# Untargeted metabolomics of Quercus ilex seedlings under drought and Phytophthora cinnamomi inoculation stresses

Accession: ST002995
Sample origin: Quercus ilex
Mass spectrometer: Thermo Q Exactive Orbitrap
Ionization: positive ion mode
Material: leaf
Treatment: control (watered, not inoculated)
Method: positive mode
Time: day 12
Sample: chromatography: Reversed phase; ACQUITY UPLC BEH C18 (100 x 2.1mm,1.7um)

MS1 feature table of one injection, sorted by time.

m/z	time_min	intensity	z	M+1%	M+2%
134.9962	3.72	3.5e6	-	-	-
435.0915	3.72	1.5e6	1	22	-
389.1413	3.73	4.9e6	1	16	-
207.0625	3.73	1.5e6	-	-	-
302.1231	3.73	1.4e6	-	-	-
429.2089	3.74	4.2e6	-	-	-
209.1144	3.74	1.8e6	-	-	-
151.1115	3.74	1.6e6	-	-	-
305.0652	3.74	1.5e6	1	14	-
133.1010	3.74	1.4e6	-	-	-
232.1904	3.74	1.4e6	-	-	-
227.1248	3.74	1.4e6	-	-	-
595.1440	3.74	1.3e6	1	33	-
417.1363	3.74	1.0e6	-	-	-
169.0493	3.76	8.6e6	1	10	-
115.0752	3.76	2.5e6	-	-	-
101.0595	3.76	1.8e6	-	-	-
165.0908	3.76	1.6e6	-	-	-
155.0675	3.76	1.5e6	-	-	-
342.1755	3.77	8.2e6	-	-	-
281.1475	3.77	6.0e6	1	12	-
259.1649	3.77	4.5e6	-	-	-
375.1069	3.77	4.1e6	1	20	-
265.1519	3.77	2.6e6	1	13	-
370.2066	3.77	2.1e6	1	16	-
117.0908	3.77	1.8e6	-	-	-
223.0597	3.77	1.5e6	-	-	-
185.1172	3.77	1.4e6	-	-	-
351.1045	3.77	1.3e6	-	-	-
163.0962	3.77	1.3e6	-	-	-
297.1781	3.77	1.0e6	-	-	-
209.0806	3.79	4.7e6	1	10	-
425.1047	3.79	3.9e6	-	-	-
243.1700	3.79	3.7e6	1	12	-
420.1495	3.79	3.3e6	-	-	-
227.0910	3.79	3.2e6	1	12	-
107.0489	3.79	2.7e6	-	-	-
385.1120	3.79	2.1e6	-	-	-
507.1676	3.79	1.6e6	-	-	-
199.0963	3.80	8.1e6	-	-	-
244.1540	3.80	4.6e6	-	-	-
674.2223	3.80	2.0e6	1	42	-
405.1725	3.80	1.3e6	-	-	-
349.0911	3.80	1.1e6	-	-	-
294.1785	3.82	4.6e6	1	11	-
272.1964	3.82	3.6e6	-	-	-
162.0547	3.82	3.1e6	-	-	-
154.0860	3.82	3.1e6	-	-	-
262.2009	3.82	1.5e6	-	-	-
191.1427	3.82	1.4e6	-	-	-
346.1491	3.82	1.4e6	1	34	-
441.1361	3.82	1.1e6	-	-	-
212.0314	3.82	1.1e6	-	-	-
326.1206	3.83	7.8e6	1	14	-
137.0595	3.83	6.8e6	1	8	-
303.1223	3.83	2.5e6	-	-	-
123.0438	3.83	2.4e6	1	11	-
267.1562	3.83	2.4e6	-	-	-
321.1651	3.83	1.6e6	-	-	-
142.0860	3.83	1.6e6	-	-	-
254.1859	3.83	1.6e6	-	-	-
593.1281	3.83	1.2e6	1	31	-
349.1963	3.83	1.1e6	-	-	-
601.1308	3.83	1.0e6	-	-	-
273.1118	3.83	1.0e6	-	-	-
391.1569	3.84	7.7e6	1	15	-
479.1728	3.84	7.7e6	1	19	-
507.1102	3.84	6.4e6	1	23	-
265.1407	3.84	2.4e6	-	-	-
288.2166	3.84	2.0e6	-	-	-
485.1282	3.84	2.0e6	-	-	-
502.1547	3.84	1.7e6	-	-	-
260.1853	3.84	1.5e6	-	-	-
421.1122	3.84	1.4e6	-	-	-
225.1481	3.84	1.3e6	-	-	-
457.1909	3.84	1.2e6	-	-	-
521.1622	3.86	1.2e6	1	24	-
173.1071	3.86	1.2e6	-	-	-
369.1750	3.86	1.1e6	-	-	-
463.1567	3.87	4.1e6	1	24	5
227.0911	3.87	3.6e6	-	-	-
134.9962	3.87	3.3e6	-	-	-
205.1221	3.87	2.8e6	-	-	-
213.1119	3.87	2.1e6	-	-	-
183.0650	3.87	1.6e6	-	-	-
179.0336	3.87	1.5e6	-	-	-
223.1325	3.87	1.2e6	-	-	-
443.1518	3.87	1.2e6	-	-	-
308.1578	3.87	1.0e6	-	-	-
379.1018	3.88	1.5e6	-	-	-
229.1407	3.88	1.3e6	-	-	-
417.1362	3.88	1.2e6	1	17	-
144.1017	3.88	9.9e5	-	-	-
199.0574	3.90	5.1e6	-	-	-
167.0701	3.90	4.7e6	1	9	-
251.0887	3.90	3.9e6	-	-	-
229.1068	3.90	3.7e6	-	-	-
373.1828	3.90	3.2e6	1	17	-
211.0963	3.90	3.1e6	-	-	-
455.1517	3.90	2.3e6	-	-	-
441.0998	3.90	2.1e6	-	-	-
209.1144	3.90	1.4e6	-	-	-
436.1443	3.90	1.4e6	-	-	-
509.1835	3.90	1.3e6	-	-	-
131.0701	3.90	1.3e6	-	-	-
427.1205	3.91	3.7e6	-	-	-
271.1171	3.91	1.9e6	-	-	-
450.1963	3.91	1.7e6	-	-	-
309.0577	3.91	1.2e6	-	-	-
293.0992	3.91	1.1e6	-	-	-
867.2118	3.93	6.0e6	1	48	15
406.1103	3.93	6.0e6	1	18	-
222.0758	3.93	5.6e6	-	-	-
267.1563	3.93	3.8e6	-	-	-
134.9962	3.93	3.3e6	-	-	-
493.1673	3.93	2.7e6	-	-	-
151.1115	3.93	1.6e6	-	-	-
191.1427	3.93	1.6e6	-	-	-
167.1428	3.93	1.1e6	-	-	-
185.1172	3.93	1.0e6	-	-	-
133.1010	3.93	1.0e6	-	-	-
227.1249	3.94	2.4e6	-	-	-
169.0469	3.94	2.2e6	-	-	-
317.1016	3.94	1.4e6	-	-	-
115.0388	3.94	1.2e6	-	-	-
187.1326	3.94	1.0e6	-	-	-
156.1017	3.95	2.2e6	-	-	-
431.1518	3.95	1.6e6	-	-	-
134.9962	3.97	3.6e6	-	-	-
179.0336	3.97	2.8e6	-	-	-
441.1360	3.97	2.7e6	-	-	-
548.2119	3.97	1.6e6	1	32	-
315.0706	3.98	6.4e6	1	13	-
288.2166	3.98	3.8e6	-	-	-
260.1853	3.98	3.2e6	-	-	-
153.0179	3.98	2.4e6	-	-	-
385.1100	3.98	2.4e6	-	-	-
225.1481	3.98	2.1e6	-	-	-
171.0285	3.98	1.3e6	-	-	-
464.1756	3.98	1.0e6	-	-	-
449.1623	4.00	2.2e6	-	-	-
469.1310	4.00	2.1e6	1	22	-
388.1595	4.00	1.5e6	-	-	-
472.1443	4.00	1.3e6	1	24	-
131.0701	4.01	4.2e6	-	-	-
462.2327	4.01	4.0e6	1	25	-
281.1468	4.01	3.5e6	-	-	-
477.0996	4.01	3.0e6	1	21	-
259.1649	4.01	2.7e6	-	-	-
521.1833	4.01	2.4e6	1	19	-
427.1954	4.01	1.8e6	-	-	-
247.1325	4.01	1.8e6	-	-	-
177.0755	4.01	1.6e6	-	-	-
201.1595	4.01	1.1e6	-	-	-
404.1334	4.01	1.0e6	-	-	-
731.1599	4.02	6.8e6	1	40	-
441.0810	4.02	4.7e6	1	22	-
344.1336	4.04	5.9e6	1	18	-
163.0751	4.04	2.1e6	1	11	-
405.1729	4.04	1.6e6	-	-	-
438.1024	4.04	1.3e6	-	-	-
131.0490	4.04	1.2e6	-	-	-
449.1412	4.04	1.1e6	-	-	-
135.1166	4.05	8.8e6	1	11	-
185.0806	4.05	7.0e6	-	-	-
439.1227	4.05	5.0e6	1	22	-
403.1569	4.05	3.7e6	-	-	-
349.0890	4.05	2.8e6	1	16	-
421.1123	4.05	2.8e6	-	-	-
305.1567	4.05	2.2e6	1	17	-
581.1648	4.05	2.0e6	-	-	-
461.1047	4.05	1.9e6	-	-	-
347.1332	4.05	1.9e6	-	-	-
217.0969	4.05	1.5e6	-	-	-
279.1588	4.05	1.3e6	-	-	-
391.1381	4.05	1.2e6	-	-	-
674.2225	4.05	1.1e6	-	-	-
283.1748	4.05	1.0e6	-	-	-
171.1376	4.05	1.0e6	-	-	-
300.2013	4.05	1.0e6	-	-	-
259.1173	4.06	3.5e6	-	-	-
167.0702	4.06	1.9e6	-	-	-
304.1751	4.06	1.7e6	-	-	-
231.1124	4.06	1.5e6	-	-	-
107.0853	4.06	1.4e6	-	-	-
147.0438	4.06	1.0e6	-	-	-
474.2174	4.08	1.6e6	-	-	-
457.1909	4.08	1.4e6	-	-	-
317.1016	4.08	1.2e6	-	-	-
413.1410	4.08	1.0e6	-	-	-
351.1546	4.09	3.9e6	-	-	-
193.0858	4.10	4.9e6	1	12	4
358.1126	4.10	4.3e6	-	-	-
395.1306	4.10	4.1e6	-	-	-
209.1145	4.10	4.0e6	-	-	-
204.1592	4.10	4.0e6	-	-	-
134.9962	4.10	3.5e6	-	-	-
151.1115	4.10	3.2e6	-	-	-
232.1903	4.10	2.5e6	-	-	-
403.1017	4.10	2.1e6	-	-	-
